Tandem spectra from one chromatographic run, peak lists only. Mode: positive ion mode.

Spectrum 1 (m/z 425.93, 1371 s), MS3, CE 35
417.238:57 411.840:61 410.274:31 376.554:100 368.759:37 359.306:40 349.662:69 345.588:34 251.086:31 239.140:37

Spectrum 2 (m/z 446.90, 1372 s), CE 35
426.009:100 417.725:20 416.769:27 412.051:26 391.263:17 379.177:15 376.863:13 376.257:56 361.372:21 318.769:19

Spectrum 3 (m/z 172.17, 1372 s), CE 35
154.083:10 130.840:100 113.012:6 96.893:10 88.007:5

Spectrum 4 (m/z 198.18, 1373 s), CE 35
180.048:81 162.923:74 157.025:100 121.038:49 114.114:39 106.981:43 96.863:87 94.981:57 85.948:38 83.014:44

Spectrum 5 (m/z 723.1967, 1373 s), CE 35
659.833:100 633.062:45 410.365:39 381.454:22

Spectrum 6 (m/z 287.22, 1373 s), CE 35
269.006:100 245.909:77 244.284:38 242.233:26 241.193:61 225.074:25 222.954:19 205.926:24 200.136:16 191.106:48

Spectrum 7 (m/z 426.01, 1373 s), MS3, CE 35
416.934:100 412.101:25 396.688:9 380.226:4 376.563:12 361.123:20 352.038:19 318.489:31 304.273:15 251.457:18

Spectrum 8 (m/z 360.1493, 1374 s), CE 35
351.864:7 342.838:100 339.794:10 325.023:19

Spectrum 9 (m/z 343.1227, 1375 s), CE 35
332.128:13 325.098:100 180.896:5 163.160:6 145.860:5 144.993:9

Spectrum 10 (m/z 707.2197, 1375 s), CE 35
626.344:6 497.991:6 365.312:100

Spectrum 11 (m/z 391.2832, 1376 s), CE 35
356.145:27 315.079:12 294.909:38 284.917:30 278.830:60 168.019:24 149.138:100

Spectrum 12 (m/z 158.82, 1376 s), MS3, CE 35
114.869:34 96.911:100

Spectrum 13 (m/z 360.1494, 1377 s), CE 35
342.863:100 311.889:10 303.891:9 278.349:8 263.896:18 261.953:15

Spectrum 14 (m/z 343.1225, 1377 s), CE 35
324.915:100 259.119:10 162.933:5

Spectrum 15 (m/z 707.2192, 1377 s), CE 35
438.382:8 365.271:100

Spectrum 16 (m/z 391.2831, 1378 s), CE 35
360.411:19 279.733:72 167.065:75 150.030:100 148.930:49

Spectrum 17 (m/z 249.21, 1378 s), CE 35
231.071:17 190.853:6 174.931:13 172.860:100 116.898:7 100.899:9

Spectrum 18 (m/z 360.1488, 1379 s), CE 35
343.037:100 342.310:15 329.228:11 324.803:12 318.983:12 254.117:13 230.034:7

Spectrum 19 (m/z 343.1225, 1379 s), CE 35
326.172:19 325.209:100 322.762:17 314.892:38 312.109:21 306.855:8 297.248:36 207.229:10 180.798:16 162.807:24

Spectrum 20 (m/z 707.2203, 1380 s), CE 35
365.173:100

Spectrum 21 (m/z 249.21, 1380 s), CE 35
231.112:12 174.805:7 173.015:100 161.208:5 116.907:8 114.887:29

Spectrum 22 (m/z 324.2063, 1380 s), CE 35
269.258:100 268.125:25

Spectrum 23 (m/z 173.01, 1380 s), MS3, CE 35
116.907:100 114.954:82 113.376:16

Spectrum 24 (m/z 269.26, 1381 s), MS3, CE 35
252.987:15 213.146:100 211.964:17 184.046:14

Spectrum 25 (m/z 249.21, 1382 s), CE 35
231.089:22 172.950:100 117.093:9 101.070:8

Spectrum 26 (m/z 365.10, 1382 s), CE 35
352.945:8 347.176:52 317.303:8 306.265:11 305.274:100 273.055:8 271.906:7 245.069:10 202.944:28 184.949:10

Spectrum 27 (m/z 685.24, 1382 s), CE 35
667.334:29 647.031:100 587.063:40 504.682:43 442.148:25 436.701:29 429.091:96

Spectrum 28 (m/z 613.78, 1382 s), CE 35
595.665:100 539.996:33 480.305:32 337.032:79

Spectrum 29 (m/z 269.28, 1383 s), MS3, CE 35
253.031:9 213.150:100 212.237:22

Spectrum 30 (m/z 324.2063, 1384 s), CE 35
288.757:12 269.292:100 268.175:27

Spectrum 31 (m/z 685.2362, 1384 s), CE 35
625.888:39 606.947:41 587.438:100 515.549:24 478.976:23

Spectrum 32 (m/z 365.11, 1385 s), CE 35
347.237:59 317.315:7 305.082:100 217.164:13 176.058:11

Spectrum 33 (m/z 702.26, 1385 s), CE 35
689.583:53 660.994:100

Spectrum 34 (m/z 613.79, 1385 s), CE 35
528.946:45 493.022:100 356.031:18

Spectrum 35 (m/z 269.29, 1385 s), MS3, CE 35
253.229:8 213.161:100 212.018:19

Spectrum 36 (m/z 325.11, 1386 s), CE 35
288.959:14 270.944:8 269.227:100 268.236:74

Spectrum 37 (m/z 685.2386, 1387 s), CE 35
606.776:97 492.734:100

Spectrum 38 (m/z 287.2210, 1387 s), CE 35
278.057:8 270.913:10 268.984:100 247.235:24 244.962:15 241.065:21 224.790:60 223.046:23 202.144:17

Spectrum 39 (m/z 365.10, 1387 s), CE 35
347.240:94 305.141:100 275.296:4 203.113:25 201.081:4 164.890:5

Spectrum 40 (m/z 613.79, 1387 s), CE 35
595.138:23 568.426:100 415.146:50

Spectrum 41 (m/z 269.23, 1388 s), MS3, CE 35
253.122:11 213.204:100 212.068:39

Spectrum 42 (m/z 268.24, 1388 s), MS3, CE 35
213.148:12 212.097:100

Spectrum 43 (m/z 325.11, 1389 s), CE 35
288.856:7 269.218:100 268.137:67

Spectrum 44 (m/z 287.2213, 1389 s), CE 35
278.216:37 270.204:78 269.160:100 224.917:52 223.023:11 211.145:17 188.913:13 174.885:8 124.885:10 98.866:12

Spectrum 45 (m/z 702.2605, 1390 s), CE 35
584.305:100 348.536:85

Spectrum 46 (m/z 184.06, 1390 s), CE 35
165.958:100

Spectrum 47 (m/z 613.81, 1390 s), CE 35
523.635:100 517.841:25 374.344:64

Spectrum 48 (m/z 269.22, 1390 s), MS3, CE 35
253.200:12 213.117:100 212.051:35

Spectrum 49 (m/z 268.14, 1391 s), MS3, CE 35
252.289:6 212.104:100

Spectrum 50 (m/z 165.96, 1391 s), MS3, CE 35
148.040:100

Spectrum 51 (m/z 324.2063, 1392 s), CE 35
268.169:100

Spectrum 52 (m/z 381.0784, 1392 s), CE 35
360.392:100 335.436:26 315.476:53 271.778:49

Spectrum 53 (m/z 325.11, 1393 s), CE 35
307.117:5 288.830:9 269.209:100 268.231:72

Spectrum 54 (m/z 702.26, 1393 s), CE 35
683.625:100 640.179:18 539.966:40

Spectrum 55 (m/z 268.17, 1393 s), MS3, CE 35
252.250:5 212.155:100

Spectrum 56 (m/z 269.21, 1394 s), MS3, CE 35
253.156:5 213.161:100 212.094:20

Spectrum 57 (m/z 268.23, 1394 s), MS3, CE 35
252.110:7 213.196:17 212.030:100

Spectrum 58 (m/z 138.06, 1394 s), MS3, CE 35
109.969:100 83.250:67 68.992:55

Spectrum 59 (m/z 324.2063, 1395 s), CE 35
268.155:100

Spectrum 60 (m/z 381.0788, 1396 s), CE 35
372.200:15 367.949:100 367.011:79 363.302:18 322.960:29 288.134:29 262.912:31 116.050:29

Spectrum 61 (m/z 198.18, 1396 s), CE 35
179.892:77 162.846:100 120.903:71 111.041:55 107.027:48 97.049:77 95.088:49 82.918:90 81.031:45 68.900:43

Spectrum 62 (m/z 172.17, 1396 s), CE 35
154.154:25 150.951:21 130.846:100 129.074:5 112.886:14 106.883:5

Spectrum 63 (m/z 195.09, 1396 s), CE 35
177.046:10 167.016:5 153.899:9 138.852:4 137.977:100

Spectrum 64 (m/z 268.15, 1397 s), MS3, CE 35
252.245:5 212.132:100

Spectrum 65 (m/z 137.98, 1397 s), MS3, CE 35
110.901:13 110.068:100

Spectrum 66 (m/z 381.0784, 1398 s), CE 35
368.859:90 364.234:28 362.985:54 352.282:76 339.724:21 321.293:28 317.178:35 311.749:100 213.114:50 118.018:31

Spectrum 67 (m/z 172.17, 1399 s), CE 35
153.992:42 136.179:20 130.903:100 115.910:6 111.955:8

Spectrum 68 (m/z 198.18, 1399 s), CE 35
179.981:48 156.879:29 138.959:41 135.170:27 114.106:40 97.041:100 92.915:35 82.948:70 80.944:31 68.995:98

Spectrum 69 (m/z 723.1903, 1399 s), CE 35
567.651:98 561.096:100

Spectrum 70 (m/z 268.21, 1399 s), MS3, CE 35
252.099:7 212.116:100

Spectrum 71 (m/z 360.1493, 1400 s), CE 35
351.105:5 343.043:100 325.009:5 324.191:5 319.010:5

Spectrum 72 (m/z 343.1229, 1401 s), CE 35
324.885:100 252.025:8 163.094:8 129.077:10

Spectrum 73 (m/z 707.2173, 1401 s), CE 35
365.308:100

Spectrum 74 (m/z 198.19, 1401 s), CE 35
179.868:100 163.013:47 156.881:36 114.098:49 107.025:43 96.947:50 93.103:54 83.014:59 80.906:56 68.907:40

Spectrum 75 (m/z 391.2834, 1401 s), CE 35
355.954:30 287.005:75 279.694:19 197.057:40 166.978:32 149.034:100

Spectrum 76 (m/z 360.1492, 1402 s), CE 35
342.965:100 342.237:22 323.023:5 214.094:9

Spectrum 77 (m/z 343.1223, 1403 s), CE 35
325.684:9 325.025:100 317.004:18 301.327:5 280.090:4 259.172:7 201.885:15 195.110:8 162.942:20 129.049:26

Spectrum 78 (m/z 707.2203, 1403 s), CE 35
698.034:8 365.202:100

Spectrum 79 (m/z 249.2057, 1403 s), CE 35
230.986:18 203.053:6 193.185:6 185.873:4 174.922:8 172.915:100 117.039:7 100.975:8

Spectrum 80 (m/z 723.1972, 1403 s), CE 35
690.053:100 530.870:64

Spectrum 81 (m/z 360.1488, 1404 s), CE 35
348.000:20 343.273:10 330.177:44 329.056:100 324.800:75 288.976:32 270.161:11 259.929:9 186.035:23

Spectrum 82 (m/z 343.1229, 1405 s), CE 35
325.169:100 301.993:51 301.109:72 283.164:21 254.121:8 162.810:29 119.123:22

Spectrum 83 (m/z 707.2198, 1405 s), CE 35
365.270:100

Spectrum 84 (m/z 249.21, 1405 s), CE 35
231.008:42 213.169:8 191.164:5 172.979:100 116.992:15 114.922:23

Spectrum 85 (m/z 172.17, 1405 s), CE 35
155.118:13 153.882:30 144.112:17 130.851:100 113.021:5 90.073:8

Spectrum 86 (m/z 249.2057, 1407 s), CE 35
231.032:22 193.205:7 172.894:100 116.901:11 114.840:28

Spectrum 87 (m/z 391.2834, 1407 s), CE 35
383.453:48 375.108:17 356.358:14 353.974:67 279.983:91 279.043:13 278.007:22 167.001:35 150.002:23 149.050:100

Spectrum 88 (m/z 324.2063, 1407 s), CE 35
288.897:10 269.131:100 268.239:15

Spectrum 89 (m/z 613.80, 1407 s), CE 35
595.826:100

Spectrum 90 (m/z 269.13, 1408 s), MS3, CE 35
253.077:12 213.136:100 212.085:36

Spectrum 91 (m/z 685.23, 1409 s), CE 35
667.035:100 639.839:16 595.005:92 518.705:50 505.241:56 341.844:14 340.997:35

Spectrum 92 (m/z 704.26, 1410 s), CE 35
685.836:68 654.821:40 610.076:82 554.154:100 382.860:56 268.338:96

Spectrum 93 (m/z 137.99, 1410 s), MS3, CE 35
110.900:24 110.038:100 88.083:26 82.590:11 68.925:26

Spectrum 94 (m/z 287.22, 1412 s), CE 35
278.030:8 269.019:100 263.828:20 250.825:7 238.944:6 225.912:6 224.924:10 200.232:7 186.998:9 166.136:12

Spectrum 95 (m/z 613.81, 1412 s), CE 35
433.863:100 431.930:27 364.064:27

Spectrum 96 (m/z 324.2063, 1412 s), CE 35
289.048:6 269.215:100 268.290:42 212.010:6

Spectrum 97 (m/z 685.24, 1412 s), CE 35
667.085:100 638.190:49 636.280:91 570.866:21 497.177:23 397.248:59

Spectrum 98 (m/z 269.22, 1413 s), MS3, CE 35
253.342:10 213.145:100 212.133:39

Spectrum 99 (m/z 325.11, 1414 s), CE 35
288.699:12 269.162:100 268.132:63

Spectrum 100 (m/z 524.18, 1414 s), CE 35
505.973:31 488.069:46 342.898:57 325.071:100 313.253:22 182.096:51

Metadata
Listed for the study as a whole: food metagenome, blank sample
MS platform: LTQ-FT (Thermo Fisher Scientific)
Run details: food: Liquid milk; organism: food metagenome
Data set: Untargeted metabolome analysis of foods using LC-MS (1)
